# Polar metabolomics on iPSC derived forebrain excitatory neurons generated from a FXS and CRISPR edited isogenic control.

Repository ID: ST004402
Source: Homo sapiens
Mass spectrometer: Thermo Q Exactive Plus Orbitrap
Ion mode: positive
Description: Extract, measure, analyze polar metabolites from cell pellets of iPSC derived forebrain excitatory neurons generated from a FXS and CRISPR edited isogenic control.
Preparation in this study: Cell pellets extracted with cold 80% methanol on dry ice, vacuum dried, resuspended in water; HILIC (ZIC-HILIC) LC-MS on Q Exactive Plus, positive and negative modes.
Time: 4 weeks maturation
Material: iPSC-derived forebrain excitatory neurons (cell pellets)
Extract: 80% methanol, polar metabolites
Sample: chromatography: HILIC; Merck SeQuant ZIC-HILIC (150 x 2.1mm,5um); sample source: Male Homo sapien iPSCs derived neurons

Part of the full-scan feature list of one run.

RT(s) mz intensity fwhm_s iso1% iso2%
951 206.154 1.8e4 10 - -
953 117.960 2.9e4 52 - -
953 107.086 2.3e4 20 - -
953 276.974 1.9e4 10 - -
953 140.071 1.8e4 9 - -
954 120.091 4.5e4 42 - -
954 187.108 2.0e4 20 - -
954 220.920 1.8e4 16 - -
956 183.102 1.7e4 13 - -
957 118.082 6.8e4 71 - -
957 74.118 2.6e4 42 - -
957 251.200 2.6e4 36 - -
957 198.087 2.3e4 42 - -
960 228.196 2.4e4 13 - -
960 185.117 2.3e4 45 - -
960 121.084 2.3e4 16 - -
960 140.069 2.2e4 30 - -
960 137.107 2.1e4 16 - -
960 158.137 2.1e4 16 - -
960 186.149 1.9e4 10 - -
961 124.041 1.1e5 19 - -
961 184.170 2.3e4 19 - -
961 192.175 1.8e4 16 - -
963 174.113 2.7e4 15 - -
964 373.322 2.5e4 22 - -
964 183.169 2.0e4 25 - -
966 95.061 4.1e5 16 - -
966 200.201 2.5e4 13 - -
966 240.171 1.9e4 17 - -
966 194.154 1.7e4 13 - -
969 118.092 3.2e4 19 - -
969 121.101 2.5e4 12 - -
969 276.975 2.3e4 19 - -
969 187.108 1.8e4 10 - -
970 107.050 2.5e4 61 - -
970 137.082 2.2e4 12 - -
972 74.103 4.8e4 22 - -
972 159.100 2.5e4 17 - -
974 326.280 2.8e4 17 - -
974 76.104 1.9e4 12 - -
976 120.091 4.7e4 13 - -
976 141.091 2.1e4 9 - -
976 197.017 2.1e4 26 - -
977 300.983 2.2e4 28 - -
979 126.078 2.5e4 17 - -
979 228.123 2.1e4 9 - -
982 118.074 2.0e4 13 - -
983 236.995 2.9e4 35 - -
983 130.032 1.8e4 12 - -
985 95.061 4.0e5 10 - -
985 104.107 3.7e5 9 - -
